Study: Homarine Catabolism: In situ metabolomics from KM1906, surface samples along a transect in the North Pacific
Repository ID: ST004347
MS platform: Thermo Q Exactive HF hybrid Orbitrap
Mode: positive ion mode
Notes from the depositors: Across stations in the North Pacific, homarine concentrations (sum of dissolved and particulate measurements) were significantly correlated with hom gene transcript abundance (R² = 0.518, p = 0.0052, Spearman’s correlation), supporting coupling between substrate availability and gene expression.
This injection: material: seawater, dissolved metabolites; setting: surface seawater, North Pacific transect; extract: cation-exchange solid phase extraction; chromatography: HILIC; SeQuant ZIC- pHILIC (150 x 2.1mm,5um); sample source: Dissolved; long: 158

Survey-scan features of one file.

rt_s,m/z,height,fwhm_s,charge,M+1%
1025,129.957,1.7e4,56,-,-
1026,404.859,2.2e4,20,-,-
1026,170.154,1.6e4,35,-,-
1027,242.955,1.6e4,9,-,-
1027,125.107,1.5e4,54,-,-
1029,215.164,1.6e4,18,-,-
1029,220.925,5.1e4,58,-,-
1029,124.041,1.8e4,34,-,-
1029,289.248,1.5e4,22,-,-
1030,234.918,7.0e4,83,-,-
1030,395.920,5.0e4,184,-,-
1030,440.906,2.4e4,14,-,-
1030,340.268,2.0e4,47,-,-
1030,140.107,1.7e4,44,-,-
1031,218.936,6.6e4,186,-,-
1031,195.088,2.2e4,114,-,-
1031,214.984,2.1e4,60,-,-
1031,116.082,1.6e4,7,-,-
1031,173.081,1.6e4,42,-,-
1032,323.910,2.1e4,34,-,-
1033,122.006,3.7e4,66,-,-
1034,170.118,2.0e4,22,-,-
1034,229.199,1.6e4,19,-,-
1034,186.912,1.6e4,25,-,-
1035,130.061,1.7e4,158,-,-
1035,212.936,1.5e4,9,-,-
1036,274.910,2.4e4,58,-,-
1036,124.097,1.7e4,16,-,-
1036,416.373,1.6e4,37,-,-
1037,304.899,4.3e4,179,-,-
1037,157.028,2.9e4,69,-,-
1037,457.880,2.8e4,180,-,-
1037,261.143,1.9e4,60,-,-
1039,140.959,4.7e4,186,-,-
1039,208.934,2.8e4,52,-,-
1040,202.922,8.7e4,99,-,-
1040,188.948,1.6e4,9,-,-
1041,200.968,1.9e4,54,-,-
1041,477.869,1.8e4,66,-,-
1041,208.127,1.5e4,22,-,-
1041,179.064,1.5e4,26,-,-
1042,444.895,1.9e4,163,-,-
1042,316.188,1.7e4,9,-,-
1042,128.082,1.6e4,18,-,-
1042,214.905,1.6e4,37,-,-
1042,421.873,1.5e4,17,-,-
1042,212.212,1.5e4,8,-,-
1043,96.958,6.8e4,127,-,-
1043,124.041,1.7e4,19,-,-
1043,228.105,1.6e4,28,-,-
1043,156.077,1.5e4,23,-,-
1044,240.918,4.3e4,49,-,-
1044,268.893,3.0e4,47,-,-
1044,378.862,2.1e4,64,-,-
1044,166.064,1.8e4,67,-,-
1044,375.938,2.7e4,26,-,-
1044,315.920,1.9e4,79,-,-
1044,393.958,1.6e4,17,-,-
1044,280.900,1.6e4,22,-,-
1044,136.112,1.6e4,12,-,-
1044,135.067,1.6e4,12,-,-
1045,452.881,2.7e4,33,-,-
1046,168.946,8.4e4,83,-,-
1046,230.175,1.9e4,36,-,-
1046,82.053,1.6e4,18,-,-
1047,279.903,1.7e4,61,-,-
1048,203.956,5.0e4,173,-,-
1048,186.944,3.1e4,97,-,-
1048,502.881,2.3e4,55,-,-
1049,209.154,1.8e4,42,-,-
1053,164.930,4.6e4,86,-,-
1053,300.885,4.3e4,184,-,-
1053,136.950,3.5e4,92,-,-
1053,107.967,1.9e4,61,-,-
1053,506.852,1.8e4,64,-,-
1053,124.041,1.8e4,13,-,-
1054,242.907,1.9e4,79,-,-
1054,195.122,1.6e4,42,-,-
1055,142.948,5.6e4,175,-,-
1055,230.916,2.1e4,52,-,-
1055,275.928,2.0e4,57,-,-
1055,111.044,1.7e4,28,-,-
1055,357.973,1.6e4,8,-,-
1056,274.894,1.6e4,57,-,-
1056,164.971,1.5e4,42,-,-
1058,106.972,1.8e4,147,-,-
1058,72.045,1.6e4,49,-,-
1059,202.144,1.9e4,96,-,-
1059,374.904,1.5e4,15,-,-
1059,124.041,1.7e4,20,-,-
1059,213.077,1.6e4,7,-,-
1059,113.046,1.6e4,18,-,-
1060,70.041,1.5e4,19,-,-
1061,640.787,2.4e4,29,-,-
1061,662.769,2.3e4,24,-,-
1062,520.355,2.5e4,20,-,-
1062,584.791,2.4e4,26,-,-
1062,495.849,2.2e4,21,-,-
1062,261.143,1.9e4,70,-,-
1062,84.081,1.7e4,9,-,-
1063,325.885,1.9e4,12,-,-
1063,97.051,1.8e4,15,-,-
1064,300.844,5.9e4,20,-,-
1064,624.729,3.1e4,16,-,-
1064,344.929,2.6e4,19,-,-
1064,127.112,2.1e4,18,-,-
1064,212.165,1.8e4,95,-,-
1064,403.874,1.8e4,16,-,-
1064,241.059,1.7e4,25,-,-
1065,77.039,4.1e4,34,-,-
1065,322.826,3.4e4,20,-,-
1065,352.937,2.3e4,17,-,-
1065,111.117,1.8e4,45,-,-
1065,166.050,1.8e4,115,-,-
1065,136.076,1.8e4,37,-,-
1065,302.990,1.8e4,18,-,-
1065,354.051,1.5e4,7,-,-
1066,603.743,2.3e4,16,-,-
1066,517.862,2.2e4,17,-,-
1066,105.070,1.8e4,12,-,-
1066,139.050,1.6e4,6,-,-
1066,228.105,1.5e4,31,-,-
1067,502.786,8.4e4,13,-,-
1067,278.862,5.6e4,19,-,-
1067,803.676,5.0e4,10,-,-
1067,597.791,5.0e4,11,-,-
1067,298.959,3.8e4,12,-,-
1067,547.845,3.6e4,15,-,-
1067,808.632,3.0e4,9,-,-
1067,357.892,3.0e4,18,-,-
1067,366.911,2.9e4,17,-,-
1067,516.863,2.8e4,11,-,-
1067,581.761,2.5e4,15,-,-
1067,562.721,2.3e4,13,-,-
1067,158.118,2.3e4,31,-,-
1067,303.903,2.0e4,66,-,-
1067,591.809,1.9e4,8,-,-
1067,381.854,1.8e4,11,-,-
1067,531.885,1.6e4,9,-,-
1067,108.045,1.6e4,20,-,-
1068,285.964,7.4e4,18,-,-
1068,771.783,5.1e4,8,-,-
1068,264.893,4.4e4,16,-,-
1068,592.836,3.4e4,11,-,-
1068,521.819,2.9e4,10,-,-
1068,786.651,2.7e4,11,-,-
1068,258.930,2.6e4,14,-,-
1068,227.263,2.2e4,18,-,-
1068,182.165,1.9e4,93,-,-
1068,229.199,1.6e4,24,-,-
1068,170.154,1.6e4,20,-,-
1068,232.114,1.6e4,76,-,-
1069,568.734,6.8e4,17,-,-
1069,542.890,4.1e4,11,-,-
1069,788.810,3.5e4,8,-,-
1069,319.880,3.3e4,16,-,-
1069,149.117,1.9e4,40,-,-
1069,557.761,1.5e4,13,-,-
1070,754.758,5.7e4,8,-,-
1070,798.721,5.6e4,10,-,-
1070,781.695,5.6e4,10,-,-
1070,793.766,5.0e4,9,-,-
1070,602.747,3.9e4,14,-,-
1070,535.781,3.3e4,9,-,-
1070,759.712,2.6e4,8,-,-
1070,490.893,2.1e4,16,-,-
1070,619.773,2.1e4,11,-,-
1070,400.900,1.6e4,18,-,-
1070,526.774,1.5e4,8,-,-
1071,347.879,8.6e4,24,-,-
1071,85.077,4.4e4,12,-,-
1071,569.827,3.7e4,14,-,-
1071,258.937,2.7e4,13,-,-
1071,574.825,1.9e4,10,-,-
1072,590.715,3.7e4,15,-,-
1072,540.742,2.3e4,10,-,-
1072,423.915,2.3e4,18,-,-
1072,425.856,2.2e4,20,-,-
1072,385.924,1.7e4,6,-,-
1072,211.062,1.5e4,18,-,-
1072,286.874,2.1e4,19,-,-
1072,209.154,1.6e4,21,-,-
1073,341.862,3.8e4,20,-,-
1073,363.844,2.6e4,20,-,-
1073,189.113,2.0e4,31,-,-
1073,227.262,1.7e4,26,-,-
1073,522.817,1.6e4,18,-,-
1073,337.890,1.5e4,18,-,-
1074,228.196,8.4e4,977,-,-
1074,382.888,5.1e4,19,-,-
1074,562.809,2.2e4,26,-,-
1074,544.798,2.0e4,21,-,-
1074,89.060,1.6e4,88,-,-
1074,140.107,1.6e4,17,-,-
1075,369.861,2.6e4,20,-,-
1075,153.127,1.7e4,22,-,-
1076,384.829,3.6e4,22,-,-
1076,480.818,2.9e4,24,-,-
1076,109.076,1.7e4,48,-,-
1076,124.041,1.6e4,13,-,-
